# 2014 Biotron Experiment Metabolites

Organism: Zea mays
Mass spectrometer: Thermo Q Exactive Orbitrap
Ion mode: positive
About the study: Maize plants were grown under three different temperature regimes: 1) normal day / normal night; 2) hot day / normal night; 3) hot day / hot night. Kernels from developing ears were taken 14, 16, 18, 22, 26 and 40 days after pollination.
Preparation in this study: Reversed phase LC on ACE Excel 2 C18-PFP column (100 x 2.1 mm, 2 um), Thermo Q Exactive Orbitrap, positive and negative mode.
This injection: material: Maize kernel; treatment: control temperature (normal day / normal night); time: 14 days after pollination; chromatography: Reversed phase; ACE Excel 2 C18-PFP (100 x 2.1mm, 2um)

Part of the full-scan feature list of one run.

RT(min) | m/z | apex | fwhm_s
12.83 | 101.0718 | 8.0e6 | 11
12.86 | 101.0716 | 7.7e6 | 2
12.87 | 432.2384 | 2.2e7 | 4
12.87 | 460.2708 | 4.3e6 | 7
12.87 | 268.1098 | 2.6e6 | 6
12.87 | 415.2123 | 4.7e7 | 5
12.87 | 119.0860 | 3.0e6 | 4
12.87 | 281.1385 | 2.2e6 | 4
12.87 | 453.1678 | 1.9e6 | 16
12.88 | 437.1944 | 2.4e7 | 7
12.88 | 851.4007 | 3.0e6 | 5
12.88 | 247.5968 | 2.7e6 | 6
12.90 | 473.2660 | 3.0e6 | 14
12.93 | 101.0717 | 8.0e6 | 3
12.97 | 101.0718 | 8.1e6 | 2
13.06 | 101.0717 | 8.4e6 | 5
13.15 | 101.0718 | 8.7e6 | 1
13.16 | 478.2933 | 5.8e6 | 4
13.20 | 101.0717 | 8.7e6 | 2
13.21 | 101.0717 | 8.3e6 | 2
13.27 | 101.0717 | 8.7e6 | 4
13.36 | 520.3406 | 1.1e7 | 6
13.36 | 542.3225 | 2.0e6 | 5
13.37 | 104.1076 | 3.2e6 | 10
13.39 | 101.0717 | 9.2e6 | 5
13.49 | 101.0717 | 9.2e6 | 6
13.52 | 101.0717 | 9.2e6 | 2
13.52 | 195.1018 | 4.5e6 | 5
13.55 | 101.0717 | 9.1e6 | 2
13.57 | 454.2929 | 2.2e6 | 5
13.65 | 101.0717 | 9.3e6 | 7
13.77 | 101.0716 | 9.7e6 | 7
13.85 | 496.3398 | 4.8e6 | 7
13.85 | 104.1076 | 2.4e6 | 10
13.86 | 318.2407 | 2.1e6 | 5
13.90 | 101.0716 | 1.0e7 | 9
13.90 | 105.0430 | 3.7e6 | 170
14.00 | 102.0344 | 6.0e6 | 30
14.90 | 110.0206 | 7.0e6 | 83
14.91 | 101.0715 | 1.2e7 | 60
15.00 | 101.0715 | 1.2e7 | 5
15.10 | 101.0715 | 1.2e7 | 6
15.13 | 101.0715 | 1.2e7 | 3
15.16 | 110.0205 | 7.0e6 | 9
15.29 | 101.0715 | 1.3e7 | 8
15.31 | 110.0205 | 6.7e6 | 16
15.36 | 105.0429 | 4.5e6 | 86
15.36 | 101.0715 | 1.3e7 | 4
15.43 | 101.0715 | 1.3e7 | 4
15.51 | 110.0204 | 6.1e6 | 2
15.52 | 101.0715 | 1.3e7 | 3
15.55 | 110.0205 | 6.3e6 | 4
15.61 | 105.0429 | 4.6e6 | 11
15.63 | 101.0715 | 1.3e7 | 5
15.65 | 110.0205 | 6.2e6 | 4
15.67 | 101.0715 | 1.4e7 | 3
15.76 | 110.0205 | 6.0e6 | 20
15.79 | 101.0715 | 1.4e7 | 7
15.84 | 101.0715 | 1.4e7 | 2
15.84 | 105.0429 | 4.8e6 | 16
16.04 | 101.0715 | 1.3e7 | 6
16.09 | 110.0204 | 5.0e6 | 3
16.09 | 105.0429 | 5.0e6 | 13
16.17 | 101.0715 | 1.4e7 | 7
16.18 | 110.0205 | 5.0e6 | 7
16.27 | 110.0204 | 4.6e6 | 11
16.28 | 105.0429 | 5.0e6 | 11
16.34 | 105.0429 | 5.1e6 | 8
16.36 | 101.0715 | 1.4e7 | 5
16.38 | 282.2795 | 3.8e6 | 6
16.43 | 110.0205 | 4.5e6 | 6
16.46 | 434.2306 | 2.9e6 | 84
16.52 | 101.0715 | 1.4e7 | 9
16.58 | 101.0715 | 1.5e7 | 4
16.62 | 110.0204 | 4.7e6 | 12
16.63 | 101.0715 | 1.7e7 | 3
16.69 | 101.0715 | 2.0e7 | 4
16.74 | 101.0715 | 2.3e7 | 4
16.77 | 101.0716 | 2.4e7 | 1
16.78 | 110.0205 | 4.6e6 | 7
16.78 | 105.0429 | 1.2e7 | 13
16.86 | 786.6025 | 1.7e7 | 116
16.86 | 808.5850 | 2.5e6 | 69
16.89 | 105.0429 | 1.3e7 | 10
16.90 | 144.9822 | 1.9e6 | 158
16.94 | 788.6097 | 2.4e6 | 117
17.00 | 101.0715 | 3.0e7 | 14
17.02 | 113.0715 | 3.3e7 | 3
17.02 | 140.0820 | 1.2e7 | 3
17.02 | 109.0764 | 2.9e6 | 4
17.03 | 124.0873 | 1.9e7 | 2
17.03 | 81.0456 | 1.3e7 | 2
17.03 | 163.0979 | 2.1e6 | 9
17.04 | 192.1008 | 3.2e6 | 4
17.04 | 166.0978 | 2.1e6 | 5
17.05 | 125.0714 | 1.7e7 | 5
17.05 | 151.0742 | 1.9e6 | 5
17.05 | 126.0791 | 2.8e6 | 5
17.05 | 197.1035 | 2.8e6 | 6
17.06 | 99.0560 | 1.8e7 | 5
17.07 | 175.0937 | 2.4e6 | 7
17.08 | 81.0456 | 2.5e7 | 5
17.10 | 108.0688 | 6.9e7 | 9
17.10 | 174.0904 | 2.9e7 | 7
17.10 | 167.0931 | 2.3e7 | 8
17.10 | 133.0639 | 1.9e7 | 10
17.10 | 84.0564 | 1.1e7 | 5
17.10 | 202.1090 | 1.0e7 | 8
17.10 | 126.0665 | 7.5e6 | 6
17.10 | 98.0482 | 3.3e6 | 8
17.10 | 229.1326 | 2.2e6 | 6
17.12 | 176.1060 | 8.7e7 | 5
17.12 | 179.0929 | 2.8e7 | 8
17.12 | 112.0636 | 2.5e7 | 5
17.12 | 153.0900 | 1.3e7 | 6
17.12 | 111.0796 | 2.6e6 | 6
17.13 | 94.0532 | 2.4e7 | 4
17.13 | 134.0716 | 5.4e6 | 10
17.13 | 188.1059 | 2.4e6 | 9
17.14 | 81.0456 | 2.3e7 | 1
17.16 | 81.0456 | 1.9e7 | 1
17.18 | 94.0532 | 4.0e7 | 4
17.18 | 108.0647 | 2.6e6 | 12
17.19 | 81.0456 | 1.8e7 | 11
17.27 | 94.0532 | 4.7e7 | 5
17.33 | 94.0532 | 4.6e7 | 3
17.37 | 94.0532 | 4.5e7 | 3
17.37 | 85.0404 | 1.4e7 | 5
17.37 | 81.0455 | 1.3e7 | 3
17.40 | 85.0405 | 1.3e7 | 2
17.42 | 94.0532 | 4.1e7 | 2
17.43 | 85.0404 | 1.5e7 | 2
17.43 | 81.0455 | 1.3e7 | 5
